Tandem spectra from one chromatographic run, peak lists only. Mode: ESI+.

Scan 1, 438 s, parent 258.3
111.1, 48; 113.1, 48; 122.1, 47; 167.1, 60;
170.9, 51; 179.0, 79; 185.0, 53; 194.9, 48;
201.0, 56; 203.1, 59; 208.5, 51; 221.0, 65;
258.1, 48; 258.3, 999

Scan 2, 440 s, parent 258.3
58.3, 99; 82.9, 74; 129.0, 72; 131.7, 96;
189.0, 134; 189.2, 81; 203.2, 81; 214.9, 92;
232.9, 97; 256.2, 94; 256.3, 133; 258.2, 168;
258.3, 999; 258.3, 77

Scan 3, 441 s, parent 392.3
59.4, 37; 138.1, 61; 220.2, 52; 221.2, 308;
222.2, 41; 236.2, 86; 238.2, 52; 250.2, 118;
290.2, 49; 314.2, 40; 374.3, 108; 375.3, 100;
390.3, 51; 392.3, 999

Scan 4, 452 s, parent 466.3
141.1, 39; 354.0, 44; 365.1, 36; 399.9, 42;
408.2, 39; 423.0, 36; 434.2, 135; 436.1, 44;
436.2, 49; 445.9, 37; 463.8, 39; 466.3, 999;
466.5, 300; 466.6, 38

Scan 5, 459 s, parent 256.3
116.8, 63; 131.0, 67; 173.1, 68; 179.0, 141;
189.0, 68; 189.2, 70; 197.0, 69; 198.0, 64;
203.7, 61; 223.2, 72; 232.9, 68; 236.9, 77;
256.1, 67; 256.3, 999

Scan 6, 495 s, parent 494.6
157.1, 75; 158.8, 70; 169.0, 85; 217.1, 70;
227.0, 242; 230.9, 86; 264.9, 75; 288.9, 243;
291.2, 74; 339.4, 77; 441.2, 78; 491.3, 83;
492.5, 90; 494.6, 999

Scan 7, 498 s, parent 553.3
159.0, 57; 331.1, 38; 359.8, 58; 362.9, 43;
390.2, 36; 418.2, 36; 419.2, 70; 459.7, 42;
518.3, 36; 542.0, 37; 551.3, 39; 551.3, 50;
553.3, 999; 553.4, 38

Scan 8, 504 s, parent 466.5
175.1, 71; 266.0, 61; 292.9, 64; 320.2, 73;
332.8, 57; 339.4, 85; 362.9, 108; 364.2, 71;
405.2, 63; 418.8, 74; 424.1, 77; 446.2, 64;
463.3, 63; 466.5, 999

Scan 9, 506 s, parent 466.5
63.5, 70; 135.1, 63; 156.1, 63; 243.3, 65;
270.3, 59; 296.1, 63; 314.2, 76; 351.9, 59;
362.9, 61; 396.8, 70; 430.9, 59; 460.3, 75;
466.5, 999; 466.8, 61

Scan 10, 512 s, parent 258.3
68.4, 76; 90.3, 86; 116.0, 85; 150.7, 78;
159.1, 79; 176.1, 85; 177.2, 76; 197.2, 91;
201.1, 79; 241.1, 78; 256.3, 136; 256.3, 78;
256.3, 112; 258.3, 999

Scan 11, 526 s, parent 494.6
188.1, 68; 227.0, 193; 233.2, 82; 237.1, 63;
286.1, 82; 288.9, 82; 291.9, 87; 320.9, 67;
447.3, 88; 460.3, 73; 492.8, 90; 492.9, 68;
494.3, 65; 494.6, 999

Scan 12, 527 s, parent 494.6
137.1, 93; 159.0, 121; 227.0, 208; 270.1, 65;
270.3, 74; 333.2, 69; 337.2, 81; 385.3, 74;
396.0, 67; 424.9, 65; 427.3, 70; 459.3, 86;
486.3, 86; 494.6, 999

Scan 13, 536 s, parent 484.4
159.0, 29; 214.2, 60; 219.1, 31; 234.1, 110;
235.2, 36; 246.1, 38; 296.0, 35; 334.9, 30;
442.2, 29; 481.3, 51; 481.6, 103; 482.3, 30;
482.5, 41; 484.4, 999

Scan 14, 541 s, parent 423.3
183.1, 53; 188.1, 46; 220.9, 68; 222.1, 51;
230.0, 60; 230.9, 46; 241.5, 49; 288.9, 131;
331.2, 52; 339.2, 52; 341.2, 67; 354.2, 45;
421.2, 49; 423.3, 999

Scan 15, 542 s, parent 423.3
213.1, 53; 220.9, 62; 227.0, 93; 271.2, 72;
288.9, 119; 327.8, 75; 328.9, 52; 339.0, 54;
386.2, 58; 402.2, 55; 403.7, 65; 421.2, 55;
423.3, 82; 423.3, 999

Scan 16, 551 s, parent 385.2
117.5, 77; 119.1, 115; 215.1, 80; 247.9, 90;
287.1, 73; 319.1, 77; 346.8, 75; 355.2, 84;
382.3, 84; 382.4, 126; 383.2, 73; 383.3, 92;
385.2, 77; 385.2, 999

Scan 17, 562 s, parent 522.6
145.0, 26; 235.2, 28; 320.9, 30; 336.9, 28;
360.3, 30; 388.8, 30; 428.6, 28; 456.8, 35;
458.8, 34; 481.1, 29; 519.3, 46; 520.6, 64;
522.3, 27; 522.6, 999

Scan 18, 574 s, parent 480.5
228.3, 93; 238.8, 64; 242.3, 69; 242.5, 77;
276.0, 67; 276.9, 77; 322.2, 69; 370.2, 83;
414.9, 67; 445.3, 75; 477.4, 82; 480.4, 69;
480.6, 999; 480.6, 101

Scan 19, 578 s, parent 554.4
86.0, 43; 133.1, 42; 210.1, 42; 254.1, 52;
380.8, 43; 518.3, 52; 521.9, 44; 543.4, 39;
551.4, 44; 551.9, 86; 552.4, 52; 552.4, 69;
552.7, 50; 554.4, 999

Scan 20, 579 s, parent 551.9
75.7, 654; 173.0, 715; 184.9, 567; 271.9, 604;
276.2, 765; 280.0, 542; 280.1, 518; 281.3, 641;
288.9, 999; 420.9, 530; 473.9, 629; 474.3, 617;
543.4, 592; 550.4, 542

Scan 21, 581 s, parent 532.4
115.1, 42; 176.1, 39; 188.1, 87; 227.0, 54;
314.2, 39; 346.8, 40; 358.3, 39; 478.3, 42;
521.9, 42; 529.4, 44; 530.4, 102; 530.5, 196;
532.4, 999; 532.5, 56

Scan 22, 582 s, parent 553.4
184.9, 64; 185.1, 67; 285.3, 65; 291.9, 56;
498.7, 62; 510.8, 65; 514.4, 65; 521.2, 58;
532.7, 67; 532.8, 62; 544.4, 77; 545.8, 67;
548.7, 64; 553.4, 999

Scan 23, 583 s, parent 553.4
144.1, 50; 186.1, 50; 210.1, 49; 214.1, 47;
227.0, 51; 236.9, 47; 304.9, 47; 518.4, 48;
528.2, 48; 538.2, 46; 550.6, 84; 550.7, 56;
551.4, 121; 553.4, 999

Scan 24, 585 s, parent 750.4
79.7, 60; 227.0, 52; 362.9, 57; 437.2, 54;
489.2, 53; 502.4, 54; 693.3, 75; 694.3, 74;
709.4, 999; 710.4, 447; 711.4, 397; 711.5, 56;
712.4, 373; 713.4, 80

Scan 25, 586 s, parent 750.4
227.0, 82; 362.9, 67; 413.3, 50; 693.4, 46;
695.4, 48; 709.2, 52; 709.4, 999; 710.4, 545;
711.4, 501; 712.4, 161; 713.4, 61; 746.9, 58;
747.8, 64; 750.5, 84

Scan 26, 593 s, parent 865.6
159.0, 91; 194.1, 76; 227.0, 344; 359.0, 86;
363.9, 84; 413.1, 84; 413.3, 86; 430.9, 122;
431.1, 80; 556.8, 80; 728.8, 138; 732.7, 80;
810.9, 89; 865.6, 999

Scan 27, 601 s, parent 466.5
67.8, 50; 108.0, 47; 123.9, 57; 169.1, 45;
211.6, 43; 227.0, 60; 242.3, 53; 263.6, 42;
349.5, 42; 381.3, 44; 442.3, 40; 466.3, 51;
466.5, 999; 466.8, 120

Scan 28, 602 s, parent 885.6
226.9, 125; 264.0, 67; 301.1, 102; 320.3, 62;
413.3, 327; 492.9, 73; 494.6, 241; 495.3, 999;
495.4, 96; 495.6, 80; 495.8, 63; 496.3, 364;
497.3, 72; 885.6, 128

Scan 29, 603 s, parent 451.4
74.1, 51; 195.0, 51; 235.1, 52; 244.9, 67;
256.3, 47; 281.9, 54; 295.3, 51; 306.9, 51;
413.3, 316; 414.3, 45; 448.5, 85; 449.4, 47;
451.1, 52; 451.4, 999

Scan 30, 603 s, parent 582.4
82.8, 47; 92.7, 52; 216.9, 44; 218.1, 66;
249.2, 48; 314.8, 47; 414.8, 46; 443.9, 52;
447.9, 55; 571.9, 50; 575.0, 69; 580.4, 47;
582.3, 86; 582.4, 999

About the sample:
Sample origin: Cyanobacteria
Instrument: maXis
Preparation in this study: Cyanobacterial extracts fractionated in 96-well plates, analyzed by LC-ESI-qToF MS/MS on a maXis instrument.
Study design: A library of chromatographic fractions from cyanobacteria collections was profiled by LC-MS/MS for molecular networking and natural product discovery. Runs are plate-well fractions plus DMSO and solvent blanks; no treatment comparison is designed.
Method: LC-ESI-qToF MS/MS, maXis
Dataset: Cyanobacteria
MassIVE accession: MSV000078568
